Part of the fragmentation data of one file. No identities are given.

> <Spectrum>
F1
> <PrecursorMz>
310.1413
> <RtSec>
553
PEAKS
148.1123 , 48
310.1417 , 100
